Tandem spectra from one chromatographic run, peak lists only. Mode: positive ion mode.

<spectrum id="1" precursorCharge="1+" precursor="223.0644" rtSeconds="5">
<mz>177.0902 183.9274 223.0616</mz>
<intensity>10 8 100</intensity>
</spectrum>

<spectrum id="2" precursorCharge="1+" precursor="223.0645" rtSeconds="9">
<mz>50.9391 63.0595 139.0759 147.9954 153.0544 163.0755 172.9737 177.0542 177.0909 186.1318 204.1009 207.1190 223.0611</mz>
<intensity>6 7 8 7 12 19 7 12 16 8 7 7 100</intensity>
</spectrum>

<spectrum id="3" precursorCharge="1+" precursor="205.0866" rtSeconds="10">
<mz>73.0964 76.1084 127.1211 135.1167 159.0803 163.0390 163.0732 163.1098 172.8373 177.0530 177.0891 187.0507 187.0737 205.0844</mz>
<intensity>5 5 5 6 7 6 14 6 7 6 15 6 10 100</intensity>
</spectrum>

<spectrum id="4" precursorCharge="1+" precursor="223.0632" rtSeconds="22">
<mz>60.8996 75.0524 104.9442 149.0952 163.0738 174.0132 177.0533 177.0903 181.0483 182.8375 205.0492 205.0842 207.0316 223.0614</mz>
<intensity>7 6 6 12 18 6 15 10 8 7 8 10 13 100</intensity>
</spectrum>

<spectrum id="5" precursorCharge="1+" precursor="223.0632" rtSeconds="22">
<mz>58.0440 65.0544 69.0103 70.9008 70.9042 81.8891 104.8613 110.0150 163.0396 177.0534 177.0922 205.0493 208.9561 223.0615</mz>
<intensity>7 6 7 7 8 6 7 8 8 13 14 11 7 100</intensity>
</spectrum>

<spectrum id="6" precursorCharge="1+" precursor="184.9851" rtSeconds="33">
<mz>56.9782 115.9636 131.9634 132.9657 133.9733 136.9956 150.9769 155.0060 157.0995 161.9402 161.9683 164.9901 174.9747 175.0274</mz>
<intensity>22 26 17 28 26 47 20 45 32 20 37 100 18 20</intensity>
</spectrum>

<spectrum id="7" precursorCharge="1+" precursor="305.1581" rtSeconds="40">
<mz>287.1298 305.1552</mz>
<intensity>1 100</intensity>
</spectrum>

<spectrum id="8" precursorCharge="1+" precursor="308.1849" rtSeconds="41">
<mz>244.0978 248.0924 262.1053 290.1003 290.1360 290.1799 308.1871</mz>
<intensity>1 1 2 1 2 1 100</intensity>
</spectrum>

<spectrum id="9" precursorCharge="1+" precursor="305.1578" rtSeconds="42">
<mz>163.0750 165.0910 199.1126 217.0852 245.0809 245.1174 259.0997 259.1457 260.0934 273.1238 277.1185 287.1003 287.1296 305.1550</mz>
<intensity>1 1 1 1 1 1 1 1 1 1 2 1 2 100</intensity>
</spectrum>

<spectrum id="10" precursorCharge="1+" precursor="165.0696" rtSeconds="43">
<mz>123.0796 137.0581 137.0960 147.0802 165.0691</mz>
<intensity>1 1 1 2 100</intensity>
</spectrum>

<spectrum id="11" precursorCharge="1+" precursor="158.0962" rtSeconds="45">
<mz>73.0086 97.0071 102.0912 106.9914 125.0020 148.0182 158.0959</mz>
<intensity>1 2 1 3 12 1 100</intensity>
</spectrum>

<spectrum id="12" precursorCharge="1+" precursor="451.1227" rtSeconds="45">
<mz>153.9864 207.1146 299.0904 332.9013 341.1028 343.1224 359.0786 359.1163 387.1155 389.0865 390.1151 405.1287 433.1151 451.1258</mz>
<intensity>6 6 6 6 9 8 6 7 13 7 6 20 34 100</intensity>
</spectrum>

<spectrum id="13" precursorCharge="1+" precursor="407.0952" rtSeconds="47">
<mz>135.0556 161.9637 174.8978 204.0962 208.8065 271.0573 319.0828 334.9544 343.0846 361.1006 361.1402 389.0899 389.1272 407.0929</mz>
<intensity>6 7 8 8 7 10 7 7 11 11 14 17 26 100</intensity>
</spectrum>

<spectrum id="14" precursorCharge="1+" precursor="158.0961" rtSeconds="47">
<mz>97.0069 106.9912 125.0020 130.0073 148.0182 158.0958</mz>
<intensity>5 6 30 1 2 100</intensity>
</spectrum>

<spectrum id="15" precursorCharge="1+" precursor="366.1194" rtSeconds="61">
<mz>277.1203 293.1140 303.0979 305.1140 307.0948 307.1311 321.1085 321.1455 331.0928 331.1300 349.1047 349.1414 350.0852 350.1252</mz>
<intensity>14 15 25 16 21 16 54 18 27 14 100 62 18 17</intensity>
</spectrum>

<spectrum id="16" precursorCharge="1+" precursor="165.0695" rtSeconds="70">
<mz>119.0851 123.0799 137.0593 137.0959 141.0645 147.0434 147.0795 165.0689</mz>
<intensity>1 2 1 1 1 1 2 100</intensity>
</spectrum>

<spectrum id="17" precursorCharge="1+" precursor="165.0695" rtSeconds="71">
<mz>109.0646 109.1002 119.0854 123.0801 137.0592 137.0955 147.0431 147.0794 165.0688</mz>
<intensity>1 1 1 2 2 1 1 1 100</intensity>
</spectrum>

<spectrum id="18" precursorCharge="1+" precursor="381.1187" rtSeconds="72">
<mz>317.1122 318.0949 319.1278 321.1091 335.0851 335.1227 336.1081 337.1385 345.1067 349.1024 363.0807 363.1187 363.1553 364.1026</mz>
<intensity>28 10 15 23 18 45 9 11 32 10 18 100 19 13</intensity>
</spectrum>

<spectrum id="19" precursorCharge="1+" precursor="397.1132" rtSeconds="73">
<mz>289.1176 319.0937 333.1029 334.0923 335.1214 337.1026 351.1167 352.1041 361.1036 362.0886 379.1139 379.1526 380.0984 397.1185</mz>
<intensity>12 14 28 12 11 27 50 13 36 12 77 30 13 100</intensity>
</spectrum>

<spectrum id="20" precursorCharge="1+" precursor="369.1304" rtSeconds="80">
<mz>260.0925 262.1079 264.0877 278.1028 280.1187 288.0879 306.0943 310.0938 324.1028 334.0935 334.1315 352.1045 352.1404 353.1318</mz>
<intensity>14 18 17 15 14 23 41 16 35 23 15 100 35 20</intensity>
</spectrum>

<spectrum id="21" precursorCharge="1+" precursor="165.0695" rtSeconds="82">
<mz>105.0690 109.0638 119.0845 123.0424 123.0798 137.0585 137.0944 147.0426 147.0789 165.0689</mz>
<intensity>1 1 1 1 2 1 1 1 1 100</intensity>
</spectrum>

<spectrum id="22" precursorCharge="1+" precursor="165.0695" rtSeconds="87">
<mz>119.0857 123.0431 123.0802 137.0588 137.0961 141.0651 147.0798 165.0690</mz>
<intensity>1 1 2 1 1 1 2 100</intensity>
</spectrum>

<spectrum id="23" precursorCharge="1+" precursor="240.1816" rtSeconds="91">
<mz>89.0587 113.1485 117.0535 118.0572 123.0795 124.0826 133.0852 194.0801 194.1173 195.1217 212.0695 212.0905 212.1071 222.0743</mz>
<intensity>49 36 69 64 75 61 58 34 45 100 86 33 78 53</intensity>
</spectrum>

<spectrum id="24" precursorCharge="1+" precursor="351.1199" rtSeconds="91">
<mz>259.0959 262.1070 287.0987 288.0857 291.0949 305.1103 305.1476 306.0941 307.1280 315.0944 323.1220 333.1062 333.1433 351.1172</mz>
<intensity>4 3 4 4 6 15 4 6 3 4 4 31 13 100</intensity>
</spectrum>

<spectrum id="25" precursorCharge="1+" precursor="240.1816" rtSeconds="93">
<mz>89.0593 90.0628 124.0832 140.0697 180.0822 180.0996 181.2283 194.0802 195.1219 208.0598 212.0696 212.1062 222.0743 222.1107</mz>
<intensity>82 35 49 31 32 32 34 55 100 37 81 36 65 35</intensity>
</spectrum>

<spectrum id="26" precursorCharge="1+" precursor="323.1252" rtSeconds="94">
<mz>234.1113 260.0902 261.1241 263.1052 277.1178 278.1010 279.1323 291.0972 295.1282 305.0773 305.1124 305.1483 306.0942 323.1235</mz>
<intensity>2 2 2 3 10 4 4 3 2 2 19 5 4 100</intensity>
</spectrum>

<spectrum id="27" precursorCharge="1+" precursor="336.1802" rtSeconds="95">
<mz>248.0901 263.1018 273.1222 277.1205 291.0992 291.1291 292.1179 293.1118 293.1478 301.1156 319.0909 319.1275 319.1643 320.1129</mz>
<intensity>12 14 12 18 39 31 12 13 15 19 53 100 12 14</intensity>
</spectrum>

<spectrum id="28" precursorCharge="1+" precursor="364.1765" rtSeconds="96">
<mz>301.1187 302.1027 303.1326 305.1131 319.0900 319.1291 320.1099 329.1078 333.1103 337.1053 347.0866 347.1249 347.1608 348.1061</mz>
<intensity>23 13 17 15 24 49 21 24 12 12 42 100 13 18</intensity>
</spectrum>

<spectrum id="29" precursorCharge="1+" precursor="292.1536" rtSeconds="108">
<mz>218.0808 232.0967 246.0750 246.1129 247.1092 247.1443 264.0853 264.1237 274.0721 274.1042 274.1450 275.1043 275.1376 292.1557</mz>
<intensity>1 1 2 1 1 1 1 1 1 4 1 1 1 100</intensity>
</spectrum>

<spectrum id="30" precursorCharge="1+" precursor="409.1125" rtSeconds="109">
<mz>317.1034 319.1279 331.0912 345.1065 347.1270 349.1017 349.1406 363.1174 363.1557 373.1002 373.1417 391.1095 391.1536 409.1136</mz>
<intensity>11 10 10 25 12 18 11 41 9 20 12 57 40 100</intensity>
</spectrum>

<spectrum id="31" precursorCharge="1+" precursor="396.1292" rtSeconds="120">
<mz>323.1266 333.1053 333.1448 337.1003 337.1393 351.1176 351.1543 361.1007 361.1393 362.1234 365.0969 379.1109 379.1539 380.1351</mz>
<intensity>23 44 18 24 26 58 25 48 29 18 21 100 76 18</intensity>
</spectrum>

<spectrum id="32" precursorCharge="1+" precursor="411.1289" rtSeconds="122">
<mz>319.0805 331.1250 333.1061 347.1218 348.1064 351.1175 365.0943 365.1336 375.1192 376.1017 393.1288 393.1677 394.1133 411.1293</mz>
<intensity>10 10 14 28 11 19 15 41 31 13 76 22 12 100</intensity>
</spectrum>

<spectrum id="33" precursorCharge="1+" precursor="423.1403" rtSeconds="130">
<mz>333.1431 345.1034 359.1211 360.1073 361.1382 363.1171 377.1331 378.1153 379.1467 387.1169 387.1565 391.1103 405.1255 405.1747</mz>
<intensity>15 19 38 15 18 30 59 17 15 42 15 18 100 41</intensity>
</spectrum>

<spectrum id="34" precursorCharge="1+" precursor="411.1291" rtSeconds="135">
<mz>319.1288 333.1107 347.1225 348.1105 349.1422 351.1170 361.1049 365.0977 365.1360 375.1193 379.1133 393.1279 393.1732 411.1325</mz>
<intensity>13 17 37 13 12 19 12 12 38 36 22 72 32 100</intensity>
</spectrum>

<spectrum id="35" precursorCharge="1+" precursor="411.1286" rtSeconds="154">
<mz>333.1085 337.1402 347.1221 348.1091 351.1189 361.1029 365.1347 375.1179 375.1569 379.1087 379.1497 393.1260 393.1732 411.1284</mz>
<intensity>22 21 38 14 30 12 50 35 13 21 13 84 38 100</intensity>
</spectrum>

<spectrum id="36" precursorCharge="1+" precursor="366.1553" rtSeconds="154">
<mz>303.1312 304.1171 305.1485 307.1280 321.1052 321.1432 322.1280 331.1271 335.1229 349.1009 349.1385 349.1773 350.1231 366.1567</mz>
<intensity>19 16 14 24 28 37 15 27 34 44 100 16 20 27</intensity>
</spectrum>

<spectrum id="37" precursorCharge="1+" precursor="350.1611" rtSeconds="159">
<mz>277.1151 289.1199 291.0945 291.1327 305.1118 305.1477 306.1331 315.1310 319.0917 319.1284 333.1062 333.1431 334.1277 350.1597</mz>
<intensity>11 11 12 17 38 28 11 13 14 31 60 100 22 30</intensity>
</spectrum>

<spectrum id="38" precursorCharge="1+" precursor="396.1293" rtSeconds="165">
<mz>319.1275 323.1223 333.1082 333.1432 337.1030 337.1406 347.1222 351.1182 351.1575 361.1408 365.1336 379.1107 379.1520 380.1313</mz>
<intensity>23 24 25 27 21 27 21 44 29 30 41 59 100 20</intensity>
</spectrum>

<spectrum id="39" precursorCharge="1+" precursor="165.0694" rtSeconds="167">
<mz>119.0849 123.0799 137.0594 137.0955 141.0648 147.0798 155.0700 165.0691</mz>
<intensity>1 2 1 1 1 2 1 100</intensity>
</spectrum>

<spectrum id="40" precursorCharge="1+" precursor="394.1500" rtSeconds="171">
<mz>317.1112 321.1086 331.1277 333.1409 335.1255 345.1089 349.1404 359.1235 360.1083 363.1207 363.1573 377.1360 377.1734 378.1211</mz>
<intensity>19 16 30 14 30 13 51 31 13 34 16 100 45 14</intensity>
</spectrum>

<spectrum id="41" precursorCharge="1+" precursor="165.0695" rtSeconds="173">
<mz>109.0644 119.0852 123.0799 137.0594 137.0956 141.0647 147.0799 155.0699 165.0691</mz>
<intensity>1 1 2 1 2 1 2 2 100</intensity>
</spectrum>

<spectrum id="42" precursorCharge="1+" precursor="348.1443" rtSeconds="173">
<mz>285.1089 289.1163 303.0918 303.1307 304.1183 305.1489 313.1163 317.1124 321.1438 331.0900 331.1277 331.1640 332.1135 348.1456</mz>
<intensity>16 33 14 47 19 37 16 40 23 26 100 38 21 91</intensity>
</spectrum>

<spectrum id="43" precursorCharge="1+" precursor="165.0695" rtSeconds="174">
<mz>119.0849 123.0798 137.0588 137.0954 141.0649 147.0798 165.0690</mz>
<intensity>1 2 1 1 1 2 100</intensity>
</spectrum>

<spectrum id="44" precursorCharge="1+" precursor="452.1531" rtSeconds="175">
<mz>357.1068 375.1149 379.1162 389.1288 391.1445 393.1259 403.1070 407.1461 417.1223 417.1682 421.1248 421.1673 435.1321 435.1882</mz>
<intensity>22 29 23 50 30 37 35 48 45 25 30 37 100 53</intensity>
</spectrum>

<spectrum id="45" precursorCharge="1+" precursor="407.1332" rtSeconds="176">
<mz>329.1113 343.1223 345.1443 347.1218 347.1594 361.1360 361.1763 371.1190 375.1173 375.1566 389.0897 389.1336 389.1763 407.1379</mz>
<intensity>6 10 7 14 5 20 5 9 12 8 6 34 17 100</intensity>
</spectrum>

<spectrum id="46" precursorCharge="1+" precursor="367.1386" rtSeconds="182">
<mz>262.1069 270.1690 276.1213 290.1042 304.1192 308.1143 318.0943 322.1299 332.1147 332.1510 336.1102 350.0865 350.1255 350.1619</mz>
<intensity>15 70 17 22 42 36 15 45 35 16 33 16 100 46</intensity>
</spectrum>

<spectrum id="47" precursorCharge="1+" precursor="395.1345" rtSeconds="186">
<mz>317.1063 321.1067 331.1232 333.1413 335.1216 345.1068 349.1371 359.1219 363.1180 363.1562 377.1330 377.1726 378.1156 395.1404</mz>
<intensity>9 8 12 6 14 9 23 11 19 9 44 22 6 100</intensity>
</spectrum>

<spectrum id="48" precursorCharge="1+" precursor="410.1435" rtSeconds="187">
<mz>333.1080 333.1404 337.1405 347.1223 351.1187 351.1565 361.1415 365.1361 375.1159 375.1588 379.1117 379.1513 393.1258 393.1698</mz>
<intensity>38 30 37 42 52 41 33 69 40 31 48 55 100 99</intensity>
</spectrum>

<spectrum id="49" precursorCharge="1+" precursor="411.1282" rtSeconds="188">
<mz>333.1070 333.1462 337.1378 347.1239 351.1200 351.1517 361.1422 365.1357 365.1748 375.1575 379.1083 379.1535 393.1253 393.1697</mz>
<intensity>28 28 33 38 38 30 29 68 32 35 39 50 80 100</intensity>
</spectrum>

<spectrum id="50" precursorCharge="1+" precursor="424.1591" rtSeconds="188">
<mz>347.1219 351.1204 361.1402 362.1234 363.1554 365.1343 375.1181 379.1127 379.1531 389.1314 393.1282 393.1688 407.1421 407.1823</mz>
<intensity>33 28 39 21 15 29 22 15 49 31 50 16 100 25</intensity>
</spectrum>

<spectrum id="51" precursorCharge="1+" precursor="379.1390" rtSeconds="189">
<mz>305.1124 315.1324 319.1275 333.1439 334.1247 335.1615 343.1300 347.1233 347.1611 360.1423 361.1391 361.1761</mz>
<intensity>13 13 26 38 19 18 18 38 20 18 100 41</intensity>
</spectrum>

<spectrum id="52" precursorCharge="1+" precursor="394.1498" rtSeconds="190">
<mz>289.1090 317.1028 321.1071 331.1228 335.1221 345.1053 349.1363 350.1211 359.1227 359.1573 363.1176 363.1552 377.1320 377.1749</mz>
<intensity>17 44 23 29 38 19 55 17 26 16 39 28 100 47</intensity>
</spectrum>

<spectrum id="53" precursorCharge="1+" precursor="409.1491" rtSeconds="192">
<mz>331.1287 335.1255 345.1442 347.1617 349.1411 359.1232 363.1161 363.1559 373.1404 377.1360 391.1089 391.1512 391.1896 409.1502</mz>
<intensity>12 10 11 9 15 15 9 18 10 24 11 48 10 100</intensity>
</spectrum>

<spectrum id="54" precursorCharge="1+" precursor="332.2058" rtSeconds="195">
<mz>127.0745 169.0856 185.1163 251.1274 286.1046 286.1456 288.1240 288.1609 300.1285 304.1210 304.1516 314.1012 314.1420 314.1778</mz>
<intensity>50 61 47 48 59 54 42 47 43 67 62 82 100 44</intensity>
</spectrum>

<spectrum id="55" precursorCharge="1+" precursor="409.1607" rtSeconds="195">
<mz>292.1173 331.1289 335.1253 345.1439 349.1409 359.1227 363.1098 363.1562 373.1410 377.1368 391.1094 391.1525 391.1966 392.1309</mz>
<intensity>15 24 20 23 35 65 16 41 29 48 26 100 24 18</intensity>
</spectrum>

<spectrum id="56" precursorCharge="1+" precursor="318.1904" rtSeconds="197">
<mz>228.1026 230.0844 244.0986 258.1145 272.0909 272.1251 273.1256 274.1128 290.1019 290.1411 300.0909 300.1266 300.1616 301.1211</mz>
<intensity>25 25 26 32 47 77 27 25 54 47 49 100 49 26</intensity>
</spectrum>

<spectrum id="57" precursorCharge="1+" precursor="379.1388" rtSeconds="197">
<mz>301.1166 315.1312 319.1295 329.1144 333.1449 334.1308 335.1606 343.1286 347.1249 347.1616 351.1570 360.1485 361.1407 361.1774</mz>
<intensity>19 19 47 17 50 20 22 20 67 33 18 20 100 59</intensity>
</spectrum>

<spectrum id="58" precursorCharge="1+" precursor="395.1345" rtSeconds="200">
<mz>271.0949 317.1114 331.1246 335.1248 335.1612 345.1096 349.1407 359.1179 359.1618 363.1205 363.1574 377.1318 377.1745 395.1382</mz>
<intensity>7 11 11 16 8 11 25 12 9 21 11 41 30 100</intensity>
</spectrum>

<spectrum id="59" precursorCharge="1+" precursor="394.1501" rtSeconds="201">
<mz>317.1106 321.1066 331.1198 333.1411 335.1220 345.1055 349.1374 359.1209 359.1588 363.1175 363.1551 377.1331 377.1727 378.1159</mz>
<intensity>27 19 26 18 54 19 62 29 18 55 40 100 82 17</intensity>
</spectrum>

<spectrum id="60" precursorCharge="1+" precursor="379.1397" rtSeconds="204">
<mz>301.1176 315.1350 317.1507 319.1291 319.1676 329.1154 333.1455 334.1309 347.1262 347.1626 360.1440 361.1413 361.1797 362.1267</mz>
<intensity>21 18 16 30 17 17 38 19 47 23 25 100 65 17</intensity>
</spectrum>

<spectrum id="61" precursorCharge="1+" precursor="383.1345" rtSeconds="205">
<mz>304.1172 305.1164 309.1443 319.1238 322.1255 323.1239 333.1089 337.1385 347.1178 351.1183 351.1548 364.1383 365.1352 365.1754</mz>
<intensity>21 27 29 23 26 49 30 54 29 66 36 22 100 59</intensity>
</spectrum>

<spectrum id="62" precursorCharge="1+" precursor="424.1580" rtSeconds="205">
<mz>333.1476 347.1226 351.1575 361.1367 362.1261 363.1561 365.1338 375.1156 379.1506 389.1322 393.1263 393.1707 407.1412 407.1927</mz>
<intensity>23 54 41 39 25 28 46 41 54 36 70 37 100 55</intensity>
</spectrum>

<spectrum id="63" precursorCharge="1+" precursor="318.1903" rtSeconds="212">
<mz>258.1106 272.1297 286.1100 290.1006 290.1402 300.0888 300.1252 300.1616</mz>
<intensity>48 66 43 47 43 44 100 55</intensity>
</spectrum>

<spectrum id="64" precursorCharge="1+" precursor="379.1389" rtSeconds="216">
<mz>301.1146 305.1495 319.1276 329.1116 333.1434 334.1283 343.1258 347.1240 347.1614 351.1577 360.1421 360.1808 361.1389 361.1756</mz>
<intensity>19 20 37 20 58 20 20 62 36 17 36 22 100 61</intensity>
</spectrum>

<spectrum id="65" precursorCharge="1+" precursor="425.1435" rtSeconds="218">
<mz>319.1288 333.1437 347.1246 351.1577 361.1364 365.1352 375.1158 379.1542 389.1375 393.1264 393.1723 407.1414 407.1895 425.1419</mz>
<intensity>13 13 18 30 20 23 13 31 12 25 22 34 30 100</intensity>
</spectrum>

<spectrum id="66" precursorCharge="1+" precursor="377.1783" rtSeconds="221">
<mz>314.1412 316.1177 317.1154 317.1505 331.1280 331.1618 332.1502 345.1093 345.1465 348.1447 349.1425 359.1236 359.1612 377.1758</mz>
<intensity>2 2 3 2 3 3 1 3 3 2 2 4 8 100</intensity>
</spectrum>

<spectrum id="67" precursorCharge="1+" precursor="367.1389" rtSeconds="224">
<mz>289.1096 293.1120 293.1440 303.1234 306.1324 307.1277 317.1148 321.1421 322.1289 331.1221 335.1232 335.1602 349.1385 349.1761</mz>
<intensity>19 17 17 25 17 38 19 41 18 20 65 27 100 39</intensity>
</spectrum>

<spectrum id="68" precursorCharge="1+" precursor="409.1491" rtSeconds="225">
<mz>303.1230 331.1266 335.1234 345.1410 349.1389 359.1242 363.1551 364.1377 373.1331 377.1355 377.1733 391.1476 391.1960 409.1521</mz>
<intensity>7 10 11 12 18 9 17 8 11 23 8 35 12 100</intensity>
</spectrum>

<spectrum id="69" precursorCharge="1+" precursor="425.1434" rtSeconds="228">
<mz>347.1250 351.1204 351.1586 361.1337 365.1373 365.1731 375.1211 379.1492 393.1258 393.1734 406.1525 407.1360 407.1891 425.1385</mz>
<intensity>15 12 15 16 21 12 13 21 20 16 12 28 36 100</intensity>
</spectrum>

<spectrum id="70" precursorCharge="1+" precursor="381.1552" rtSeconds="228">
<mz>280.1275 299.1281 303.1308 307.1306 317.1449 321.1437 335.1237 335.1609 345.1384 349.1414 362.1599 363.1172 363.1565 363.1936</mz>
<intensity>21 20 21 37 27 34 23 40 22 67 21 26 100 24</intensity>
</spectrum>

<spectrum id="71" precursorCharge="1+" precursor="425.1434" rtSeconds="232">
<mz>315.1244 333.1455 347.1208 361.1395 365.1343 375.1187 379.1499 389.1333 389.1756 393.1245 393.1751 407.1388 407.1913 425.1376</mz>
<intensity>10 11 12 12 15 15 18 10 10 20 16 28 21 100</intensity>
</spectrum>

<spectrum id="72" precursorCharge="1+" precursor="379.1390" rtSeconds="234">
<mz>319.1275 333.1420 347.1230 347.1609 360.1467 360.1814 361.1399 361.1749 379.1441</mz>
<intensity>9 10 8 11 6 5 15 13 100</intensity>
</spectrum>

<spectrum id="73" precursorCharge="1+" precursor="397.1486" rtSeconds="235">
<mz>269.1171 273.1097 305.1080 315.1231 319.1236 323.1257 333.1420 337.1413 347.1234 351.1590 361.1308 365.1363 379.1504 379.1972</mz>
<intensity>22 35 24 28 35 35 51 43 39 84 30 80 100 30</intensity>
</spectrum>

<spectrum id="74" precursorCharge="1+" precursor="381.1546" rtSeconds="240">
<mz>257.1172 275.1245 307.1271 317.1426 321.1083 321.1459 331.1284 335.1601 336.1448 345.1360 349.1413 362.1221 363.1546 363.1949</mz>
<intensity>21 23 32 34 25 41 29 46 22 24 77 23 100 26</intensity>
</spectrum>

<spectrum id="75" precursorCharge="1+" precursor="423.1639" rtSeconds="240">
<mz>299.1285 327.1270 345.1396 349.1424 359.1621 363.1556 373.1408 377.1278 377.1761 387.1536 391.1528 405.1252 405.1660 423.1701</mz>
<intensity>5 5 6 6 7 11 7 9 13 6 15 8 22 100</intensity>
</spectrum>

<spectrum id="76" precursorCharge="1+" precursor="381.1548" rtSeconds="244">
<mz>257.1150 261.1098 307.1304 317.1399 321.1426 335.1178 335.1628 345.1320 349.1379 362.1602 363.1036 363.1516 364.1399 381.1570</mz>
<intensity>9 8 10 8 16 8 12 10 25 8 11 33 9 100</intensity>
</spectrum>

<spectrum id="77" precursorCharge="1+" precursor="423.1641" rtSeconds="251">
<mz>345.1382 359.1534 361.1286 363.1157 363.1556 373.1395 377.1724 378.1576 379.1415 387.1521 391.1494 405.1653 405.2054 423.1696</mz>
<intensity>9 8 6 6 10 7 13 6 6 6 12 21 6 100</intensity>
</spectrum>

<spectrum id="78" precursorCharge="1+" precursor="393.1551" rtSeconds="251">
<mz>287.1249 301.1452 315.1272 319.1290 329.1418 333.1434 347.1110 347.1539 357.1393 361.1405 361.1776 375.1535 375.1994 393.1578</mz>
<intensity>9 7 8 8 14 14 6 15 11 17 7 26 8 100</intensity>
</spectrum>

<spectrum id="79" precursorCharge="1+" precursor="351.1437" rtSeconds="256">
<mz>217.1213 231.1000 245.1153 259.1305 273.1091 277.1177 287.1287 291.1296 305.1414 306.1341 315.1237 319.1286 333.1405 351.1477</mz>
<intensity>6 8 11 8 10 6 10 10 16 6 8 13 21 100</intensity>
</spectrum>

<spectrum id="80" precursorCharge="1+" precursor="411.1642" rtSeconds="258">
<mz>273.1091 287.1238 319.1241 323.1821 329.1348 333.1377 337.1439 347.1521 351.1597 365.1765 375.1501 379.1518 393.1656 411.1581</mz>
<intensity>22 19 22 28 21 25 26 21 26 26 23 51 48 100</intensity>
</spectrum>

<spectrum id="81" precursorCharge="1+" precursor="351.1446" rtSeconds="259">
<mz>227.1064 231.1005 241.1195 245.1152 259.1307 273.1116 287.1268 291.1288 305.1400 315.1224 319.1277 333.1380 333.1786 351.1457</mz>
<intensity>5 5 5 9 6 10 15 10 15 7 10 20 6 100</intensity>
</spectrum>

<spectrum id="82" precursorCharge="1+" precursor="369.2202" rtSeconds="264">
<mz>55.0183 113.0592 114.0625 141.0847 164.0815 369.2198</mz>
<intensity>3 95 4 67 8 100</intensity>
</spectrum>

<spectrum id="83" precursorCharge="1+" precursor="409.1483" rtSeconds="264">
<mz>271.0945 285.1123 303.1231 313.1068 331.1205 345.1358 349.1330 363.1473 373.1253 377.1309 377.1737 391.1412 391.1924 409.1441</mz>
<intensity>7 7 8 6 10 10 12 13 6 11 8 20 10 100</intensity>
</spectrum>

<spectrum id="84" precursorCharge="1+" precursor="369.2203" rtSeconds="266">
<mz>55.0174 113.0592 114.0624 141.0846 164.0814 369.2198</mz>
<intensity>4 100 5 71 10 99</intensity>
</spectrum>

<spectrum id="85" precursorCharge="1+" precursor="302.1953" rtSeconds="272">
<mz>256.1370 284.0966 284.1300</mz>
<intensity>88 65 100</intensity>
</spectrum>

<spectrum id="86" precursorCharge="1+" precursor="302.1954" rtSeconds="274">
<mz>239.1264 242.0784 242.1166 256.0980 256.1379 274.1089 274.1402 284.0988 284.1310 284.1644</mz>
<intensity>61 67 76 64 81 63 67 100 83 66</intensity>
</spectrum>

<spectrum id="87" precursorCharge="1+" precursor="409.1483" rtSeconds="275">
<mz>285.1119 299.1274 303.1233 317.1402 331.1187 345.1344 349.1328 363.1465 373.1283 377.1295 377.1746 391.1372 391.1925 409.1440</mz>
<intensity>9 9 8 8 12 10 10 11 9 9 9 14 13 100</intensity>
</spectrum>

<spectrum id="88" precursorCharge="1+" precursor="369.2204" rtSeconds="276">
<mz>55.0175 113.0592 114.0625 141.0847 142.0882 164.0815 369.2202</mz>
<intensity>4 100 7 80 4 9 76</intensity>
</spectrum>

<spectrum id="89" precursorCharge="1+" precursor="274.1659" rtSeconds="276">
<mz>111.0802 113.0589 169.1226 193.1207 211.1317 214.0891 221.1153 228.1037 239.1272 242.0836 246.1128 256.0958 256.1346 257.1382</mz>
<intensity>38 59 34 41 62 39 51 31 100 33 69 48 33 37</intensity>
</spectrum>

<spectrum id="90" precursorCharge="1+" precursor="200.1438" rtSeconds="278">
<mz>177.0693 200.1427</mz>
<intensity>1 100</intensity>
</spectrum>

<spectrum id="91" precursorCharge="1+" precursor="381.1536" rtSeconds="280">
<mz>243.1009 257.1164 271.1309 275.1252 285.1119 289.1417 299.1281 303.1246 317.1392 321.1400 335.1474 345.1350 349.1399 363.1401</mz>
<intensity>51 55 48 72 62 55 57 81 91 72 79 83 73 100</intensity>
</spectrum>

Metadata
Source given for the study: environmental samples
Acquired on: Q Exactive
Study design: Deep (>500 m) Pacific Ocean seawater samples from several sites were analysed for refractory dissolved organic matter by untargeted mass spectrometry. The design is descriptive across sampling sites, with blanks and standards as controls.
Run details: material: deep seawater dissolved organic matter; setting: GOSHIP cruise, Pacific, deep water (>500 m)
Project: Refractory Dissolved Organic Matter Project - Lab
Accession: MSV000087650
